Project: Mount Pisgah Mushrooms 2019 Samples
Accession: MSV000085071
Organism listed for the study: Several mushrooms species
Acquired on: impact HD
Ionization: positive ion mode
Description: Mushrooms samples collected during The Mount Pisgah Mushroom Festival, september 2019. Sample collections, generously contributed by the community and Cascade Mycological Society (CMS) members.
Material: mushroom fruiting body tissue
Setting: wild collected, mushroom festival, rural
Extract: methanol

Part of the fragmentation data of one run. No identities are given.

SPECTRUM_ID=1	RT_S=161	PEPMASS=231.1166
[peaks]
156.0787  100
127.0058  15
185.1078  11
130.0393  10
114.0651  10
157.0809  9
105.0424  8
71.0536  8
144.0571  8
174.0912  6
86.0673  5
73.9928  4
69.0370  4

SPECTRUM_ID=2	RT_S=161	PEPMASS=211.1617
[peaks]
211.1620  100
141.0778  79
167.0382  35
97.0469  31
167.1324  13
185.0500  12
140.0257  9
123.0660  7
110.0557  4
142.0814  4

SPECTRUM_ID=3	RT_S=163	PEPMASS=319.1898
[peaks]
131.0237  100
319.1898  25
137.0212  14
103.0259  9
132.0275  9
216.1196  6

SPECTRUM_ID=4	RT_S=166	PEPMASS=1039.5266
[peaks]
1039.5269  100
668.3380  78
753.3934  69
382.2003  44
754.3962  28
669.3403  25
287.1218  22
354.2038  14
640.3054  10
725.3992  10
286.1375  8
383.2032  8
755.3995  6
269.1105  6
372.1795  6
670.3467  6
735.3803  6
344.1822  5
469.2375  5
400.2117  5
583.2826  5
726.4025  4
641.3087  4
259.0868  4

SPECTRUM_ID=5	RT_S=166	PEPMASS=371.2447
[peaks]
371.2448  100
144.0566  33
137.0718  26
95.0560  12
155.0838  10
226.1009  9
229.1017  8
97.0469  8
109.0734  7
119.0588  7
222.1672  7
86.0660  6
369.1845  6
130.0615  6
264.0510  6
250.1638  5
282.0614  5
266.1599  5
209.0742  5
84.0495  5
312.1667  5
327.2540  4
165.0685  4
130.0232  4
310.0574  4
189.1404  4
156.0540  4
185.0792  4

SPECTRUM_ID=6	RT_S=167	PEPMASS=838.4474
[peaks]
287.1220  100
552.3125  88
668.3374  80
838.4480  68
382.2005  58
524.3160  42
354.2041  36
669.3401  26
553.3153  26
439.2242  25
269.1097  25
286.1375  17
288.1244  13
383.2031  11
155.0581  11
525.3208  11
212.0844  11
534.3007  9
400.2117  9
411.2277  7
355.2083  7
440.2284  6
670.3458  5
554.3184  5
792.3755  4
421.2131  4

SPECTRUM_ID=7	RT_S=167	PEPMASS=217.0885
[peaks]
155.0467  100
111.0161  58
173.0594  43
83.0184  33
169.0538  26
127.0496  18
101.0315  16
113.0319  14
171.0344  10
142.0398  8
137.0349  7
156.0517  7
115.0284  6
217.0901  6
99.0152  6
170.0576  6
143.0373  5
129.0299  5
144.0569  4
170.0386  4

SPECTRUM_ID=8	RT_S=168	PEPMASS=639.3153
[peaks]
185.0754  100
229.1369  89
186.0852  81
86.0661  78
212.0862  69
425.1830  60
295.1111  58
213.1049  52
129.0770  51
337.1399  46
382.2006  46
70.0329  43
297.1806  42
201.1038  42
230.0819  41
215.1214  40
183.1276  39
187.0882  37
138.0298  37
120.0545  36
265.1048  36
136.0504  35
116.0432  34
110.0434  34
244.1140  33
287.1207  32
211.1257  32
243.1150  32

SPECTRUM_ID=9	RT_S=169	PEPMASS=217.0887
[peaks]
155.0469  100
111.0163  60
83.0183  37
173.0596  36
113.0320  21
101.0308  19
127.0492  12
171.0345  9
99.0155  8
105.0422  6
156.0499  6
217.0874  5
137.0356  5

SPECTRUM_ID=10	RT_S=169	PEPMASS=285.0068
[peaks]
283.1877  100
108.0163  80
155.9881  64
92.0195  55
213.1050  31
167.1324  15
97.0470  11
195.0931  10
265.1762  8
129.9908  8
110.0312  5

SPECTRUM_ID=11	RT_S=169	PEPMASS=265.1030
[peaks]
105.0418  100
148.0520  83
190.0658  24
130.0388  12
106.0452  9
122.0700  8
149.0535  7
144.0561  7
103.0255  6
137.0209  4

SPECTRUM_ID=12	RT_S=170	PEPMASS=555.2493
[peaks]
295.1125  100
147.0346  53
86.0653  43
213.1048  40
185.0773  39
407.1698  29
129.0760  27
278.0840  26
425.1803  25
70.0322  23
110.0422  20
211.1266  19
183.1287  19
296.1144  18
197.1082  18
186.0847  18
310.1620  17
120.0531  16
229.1368  16
169.0742  15
537.2368  14
201.1052  14
215.1202  14
407.2223  14
136.0508  14
169.1126  14
199.1244  13
245.0984  13

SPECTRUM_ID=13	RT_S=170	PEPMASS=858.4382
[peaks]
743.3725  100
858.4401  78
431.2444  75
372.1802  39
725.3619  37
715.3759  36
744.3752  31
612.2723  30
630.2856  29
211.1258  25
330.1192  25
259.0897  24
344.1814  23
344.1329  22
457.2260  19
185.0774  19
244.1128  18
86.0656  17
429.1945  17
487.2469  17
285.1443  15
230.0799  15
213.1045  14
186.0871  14
726.3657  14
327.1571  13
217.1004  13
187.0867  13

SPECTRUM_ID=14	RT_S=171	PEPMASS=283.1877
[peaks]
283.1881  100
213.1054  28
167.1324  15
195.0933  8
265.1765  8
97.0467  8
182.0231  5
210.0480  5
149.0831  3
211.0534  3
144.0568  3
193.1499  3
214.1086  3
185.0765  3
125.9985  3
209.0416  2
105.0413  2
92.0198  2
127.0064  2
108.0165  2
281.1326  2
110.0567  2
186.0842  2
155.9877  2
212.0614  2
238.0460  1
123.0653  1
181.0445  1

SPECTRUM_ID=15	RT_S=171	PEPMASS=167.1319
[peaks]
97.0471  100
167.1320  59
148.0880  37
149.0892  7
103.0253  6
133.0630  6
70.0321  6
98.0499  6
110.0562  6
95.0298  6
84.9294  5
136.0515  4

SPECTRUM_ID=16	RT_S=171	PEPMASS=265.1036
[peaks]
105.0418  100
137.0215  66
148.0526  37
147.0561  29
144.0571  29
218.1005  27
189.1105  25
263.1645  24
222.0834  22
247.1173  19
217.1052  18
131.0592  18
127.0063  17
181.1483  17
125.9981  15
171.0958  15
133.0413  14
195.0940  14
143.0618  14
225.1441  14
159.0594  12
186.0847  12
155.0592  12
173.0759  12
250.0695  11
207.1315  11
135.0599  11
246.0973  11

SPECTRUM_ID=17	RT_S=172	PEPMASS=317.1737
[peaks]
317.1739  100
105.0416  32
144.0569  6
201.1201  6
213.1052  5
299.1626  5
169.1111  4
106.0446  3
103.0260  3
97.0476  3
195.0925  3
144.0206  2
185.0783  2
245.1122  2
131.0233  1
288.1476  1
168.0701  1
226.1140  1
79.0228  1

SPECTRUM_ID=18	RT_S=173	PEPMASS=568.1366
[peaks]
506.1370  100
185.0769  83
447.0609  76
86.0661  74
391.0679  65
129.0758  52
186.0845  52
110.0439  44
70.0332  40
480.1552  36
120.0541  35
183.1280  34
507.1330  32
213.1040  30
217.1001  30
448.0616  29
215.1208  29
136.0509  28
185.1449  27
155.0585  26
450.1447  26
243.1207  26
229.1374  26
187.0865  24
524.1509  24
213.1428  23
84.0504  23
201.1037  21

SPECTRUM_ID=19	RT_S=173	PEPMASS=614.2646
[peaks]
186.0852  100
570.2736  52
184.0692  35
571.2749  23
230.0786  23
185.0773  22
127.0070  16
187.0869  14
341.1738  12
201.1040  10
568.2659  10
129.0768  10
86.0664  9
213.1043  9
231.0796  9
70.0321  8
291.1027  7
509.1908  7
572.2753  7
307.0629  6
511.1944  6
183.1292  6
229.1366  6
136.0513  6
110.0424  6
188.0800  5
559.2426  5
120.0533  5

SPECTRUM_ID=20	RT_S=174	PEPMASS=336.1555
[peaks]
136.0369  100
204.1051  49
148.0381  42
137.0394  5
205.1090  5

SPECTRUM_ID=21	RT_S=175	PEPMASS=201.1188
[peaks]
105.0419  100
201.1189  23
103.0248  14
79.0221  12
106.0444  11
97.0477  9
77.0063  6
105.0162  4

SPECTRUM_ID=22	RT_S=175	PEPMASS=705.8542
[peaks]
287.1215  100
658.3168  31
344.1828  27
372.1790  23
382.2006  22
259.0889  21
155.0583  18
354.2036  17
668.3365  17
288.1248  17
269.1098  14
86.0662  13
277.1012  11
659.3199  11
212.0856  10
190.0618  9
622.0302  7
133.0359  7
202.0628  7
327.1555  6
640.3026  6
469.2352  6
213.1031  6
383.2027  6
354.1698  6
669.3388  6
145.0366  5
286.1373  5

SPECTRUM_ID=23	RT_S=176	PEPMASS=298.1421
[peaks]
144.0565  100
155.0586  52
139.0986  18
155.0950  14
237.1438  14
105.0407  11
279.0992  11
145.0597  8
185.0770  8
143.0484  7
255.1541  7
158.0687  7
127.0070  6
298.1420  6
117.0415  5
125.9978  5
296.1518  5
270.0620  5
250.0940  4
159.0439  4
175.0978  4

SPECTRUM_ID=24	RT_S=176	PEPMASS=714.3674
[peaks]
287.1210  100
344.1824  42
658.3132  31
259.0885  29
372.1787  26
354.2047  24
382.1995  23
86.0654  18
186.0849  18
155.0580  17
277.1010  15
668.3376  14
229.1374  14
213.1042  14
269.1097  13
304.1193  12
185.0778  12
288.1256  11
190.0621  11
659.3157  11
230.0801  11
145.0375  10
201.1040  10
640.3058  9
212.0862  9
70.0329  9
133.0349  9
116.0435  8

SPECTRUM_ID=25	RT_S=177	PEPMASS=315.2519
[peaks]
315.2524  100
130.0606  21
84.0503  10
189.1392  9
144.1140  9
256.1751  7
212.1813  6
99.0879  4
184.0909  4
127.0860  4
238.1642  3
144.0571  3
105.0425  3
164.0120  3
165.0162  3
126.1005  3
86.0661  2
130.0261  2
271.2579  2
85.0339  1
127.0056  1
185.0799  1
284.1168  1
102.0609  1
120.0524  1
145.0610  1
147.0527  1
170.0571  1

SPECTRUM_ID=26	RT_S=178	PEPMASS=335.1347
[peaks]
189.0202  100
161.0232  59
84.0498  53
229.1055  47
144.0565  42
86.0655  41
105.0415  37
101.0139  32
171.0071  32
95.0555  30
127.0306  28
88.0810  26
130.0604  24
335.1329  22
247.1158  22
185.0773  21
127.0073  20
191.0163  19
272.0999  17
160.0524  16
125.9988  14
136.0366  14
161.0504  14
130.0383  13
147.0885  13
333.1307  13
120.0534  12
93.0394  12

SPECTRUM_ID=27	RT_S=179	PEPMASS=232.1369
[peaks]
73.9917  100
134.0557  40
116.0435  37
70.0324  17
99.0152  12
88.0458  8
127.0060  6
212.0902  5

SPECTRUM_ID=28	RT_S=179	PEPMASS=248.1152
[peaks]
144.0563  100
159.0609  33
145.0600  13
143.0485  8
117.0427  6
109.0742  4

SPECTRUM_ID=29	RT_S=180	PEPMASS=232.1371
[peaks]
73.9915  100
134.0555  29
116.0434  27
70.0325  18
99.0152  11
127.0058  7
88.0455  7
185.0505  5
174.1060  5

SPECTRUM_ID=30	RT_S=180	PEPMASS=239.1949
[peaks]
239.1951  100
169.1115  39
167.1322  21
97.0468  19
151.0992  6
144.0563  5
109.0480  4
170.1149  3
221.1834  3
110.0560  2
168.1356  2

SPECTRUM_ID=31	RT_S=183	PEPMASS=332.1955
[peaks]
95.0562  100
105.0417  90
170.0379  62
144.0567  56
123.0546  54
141.0667  35
173.0870  31
245.1124  27
131.0251  21
86.0658  21
271.1296  18
160.0516  16
330.1390  16
142.0616  14
185.0773  14
155.0832  14
127.0058  14
99.0145  12
88.0828  11
216.1041  11
106.0454  11
174.0879  10
81.0382  10
215.1012  10
145.0423  9
121.0387  9
171.0426  8
314.1614  8

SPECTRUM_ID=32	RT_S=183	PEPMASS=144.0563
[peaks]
144.0562  100
115.0264  75
117.0367  39
91.0242  24
142.0404  17
128.0246  15
127.0276  14
116.0306  12
129.0259  8
118.0355  6
90.0156  6
77.0058  5
89.0080  5
105.0169  4

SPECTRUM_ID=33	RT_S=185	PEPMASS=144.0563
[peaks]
144.0565  100
115.0269  71
117.0394  44
91.0242  28
128.0255  23
142.0408  19
116.0320  16
127.0293  12
129.0222  8
89.0108  7
118.0353  6
77.0058  5
103.0276  4
92.0274  3
105.0153  3
126.0202  3

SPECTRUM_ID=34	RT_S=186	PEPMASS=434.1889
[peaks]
159.0610  100
161.9996  25
179.0273  25
287.1289  24
202.1066  17
127.0860  15
359.1539  10
160.0644  10
233.0415  9
75.9899  6
143.9870  5
130.0245  5
288.1314  5
99.0513  4

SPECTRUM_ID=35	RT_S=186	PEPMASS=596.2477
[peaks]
208.0411  100
238.0536  77
159.0610  72
185.0773  42
353.2055  42
86.0652  39
287.1302  36
512.2026  28
229.1363  28
256.0667  28
130.0247  26
302.1355  25
120.0543  24
164.0476  23
186.0854  23
305.1412  22
274.0770  21
116.0437  21
70.0330  19
215.1198  18
226.0562  18
129.0774  18
183.1284  17
160.0659  17
127.0073  17
239.0569  16
244.0889  16
230.0798  14

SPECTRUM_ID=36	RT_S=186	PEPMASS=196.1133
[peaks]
108.0529  100
95.0311  60
96.0512  23
168.1163  13
120.0538  12
150.1046  11
128.0078  9
110.0676  8
92.0209  7
105.0410  7
77.0076  7
93.0129  7
107.0434  7
121.0119  6
142.0539  6
139.0222  6
68.0171  6
140.0229  6
121.0643  5
107.0203  5
129.0163  5
109.0559  5
93.0354  5
94.0354  4
154.1120  4
135.0972  4
122.0418  4
150.0703  4

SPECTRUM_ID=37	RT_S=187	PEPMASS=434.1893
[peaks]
159.0611  100
161.9995  22
287.1289  21
179.0276  21
127.0862  16
202.1070  14
160.0643  9
75.9897  8
359.1545  7
233.0423  7
143.9872  5
99.0515  5
142.0078  5
130.0243  5
161.0576  4
129.0400  4
115.9893  4
109.0734  4

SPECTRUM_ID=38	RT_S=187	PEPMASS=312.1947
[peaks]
169.1116  100
144.0566  89
312.1948  22
170.1150  9
145.0600  8
251.1596  6
153.1151  5
97.0473  5

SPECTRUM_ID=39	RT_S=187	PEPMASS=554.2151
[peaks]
247.1169  100
229.1048  27
248.1211  20
309.1075  14
281.1111  10
110.0440  8
230.1088  5

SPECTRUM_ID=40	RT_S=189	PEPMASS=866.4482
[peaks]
360.1783  100
297.1785  70
247.0876  60
212.0843  53
382.2002  53
325.1751  50
86.0659  42
133.0353  30
354.2036  23
686.8520  22
190.0614  21
479.2570  18
361.1801  17
587.3138  16
687.3559  16
630.3151  15
743.9017  15
228.1171  13
630.8102  13
298.1833  13
326.1769  12
285.1414  12
383.2039  12
183.1303  11
172.0489  11
601.7973  11
861.4214  10
743.3976  10

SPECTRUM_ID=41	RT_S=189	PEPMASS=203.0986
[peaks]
144.0569  100
143.0490  17
117.0430  10
145.0592  8
115.0260  6
155.0366  6

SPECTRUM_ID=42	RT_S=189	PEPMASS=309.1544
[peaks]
309.1545  100
144.0574  68
105.0411  36
224.0987  24
169.0738  20
207.0804  19
169.1118  17
307.1396  15
185.0760  15
166.0631  13
130.0283  11
247.1527  10
291.1419  9
144.0206  9
132.0581  9
229.0793  8
149.0722  8
235.0810  8
197.1123  8
143.0516  8
106.0473  7
114.0267  7
125.9978  7
261.0899  7
162.0310  7
148.0515  7
120.0542  7
171.0520  7

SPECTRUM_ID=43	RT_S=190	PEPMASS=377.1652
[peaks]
159.0612  100
122.0007  20
127.0860  17
84.0138  11
188.0169  8
160.0642  7
142.0079  7
130.0239  6
185.0778  5
231.1202  4
109.0734  4
161.0576  4

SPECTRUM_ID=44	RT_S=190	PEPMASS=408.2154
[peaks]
194.0616  100
260.0981  79
242.0860  48
214.0895  37
324.1686  28
278.1093  28
390.2060  26
116.0440  22
188.0721  22
372.1926  18
212.0732  16
220.0635  15
128.0441  14
224.0737  14
261.1005  12
195.0663  11
161.0460  11
232.1002  10
134.0558  10
263.1240  10
120.0546  10
96.9999  10
154.0272  9
218.0480  9
170.0592  9
127.0124  9
172.0389  9
144.0566  8

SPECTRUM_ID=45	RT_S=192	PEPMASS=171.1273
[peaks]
72.0119  100
171.1275  18
83.0552  13
89.0410  8
115.0258  5

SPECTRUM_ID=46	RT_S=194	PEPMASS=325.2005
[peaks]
265.1762  100
167.1323  90
325.2008  76
283.1882  28
266.1794  14
97.0468  13
195.0936  11
168.1356  10
221.1840  6
110.0564  6
213.1045  5
284.1929  4

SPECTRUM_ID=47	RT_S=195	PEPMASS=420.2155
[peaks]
194.0614  100
260.0974  69
242.0852  48
214.0899  35
418.2729  33
278.1085  30
188.0707  23
236.1340  22
144.0571  21
336.1689  21
128.0453  17
212.0734  17
195.0656  16
116.0427  15
134.0558  15
96.9994  13
402.2022  13
154.0245  12
384.1937  11
170.0574  11
185.0783  10
224.0742  10
232.1008  10
215.0934  10
121.0378  10
239.1077  9
218.0515  9
143.0354  8

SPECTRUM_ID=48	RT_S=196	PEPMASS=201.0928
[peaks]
95.0563  100
91.0249  26
93.0401  25
109.0736  23
67.0215  20
119.0579  15
184.0909  8
81.0383  8
137.0700  7
105.0160  6
96.0602  6
95.0340  6
77.0065  5
117.0427  4
79.0212  4
95.0205  4
105.0415  4

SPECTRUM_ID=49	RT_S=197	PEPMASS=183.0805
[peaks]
95.0561  100
91.0245  75
119.0584  40
109.0732  27
137.0715  26
93.0405  25
72.0486  25
67.0217  19
147.0552  15
95.0200  15
105.0158  14
79.0233  14
81.0382  12
71.0166  12
77.0072  11
117.0435  10
105.0424  9
83.0187  7
94.0443  6
103.0258  6
96.0618  5
115.0258  5
69.0003  4
165.0728  4
129.0447  4
65.0065  4
121.0382  4

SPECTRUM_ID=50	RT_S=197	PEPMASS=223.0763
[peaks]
221.1833  100
151.0996  72
152.1023  9
105.0057  7

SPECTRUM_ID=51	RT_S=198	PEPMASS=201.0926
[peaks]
95.0559  100
91.0245  36
93.0404  24
109.0733  21
119.0588  14
67.0208  14
137.0719  12
117.0428  7
81.0394  7
77.0069  6
71.0164  5
79.0225  5
105.0173  4
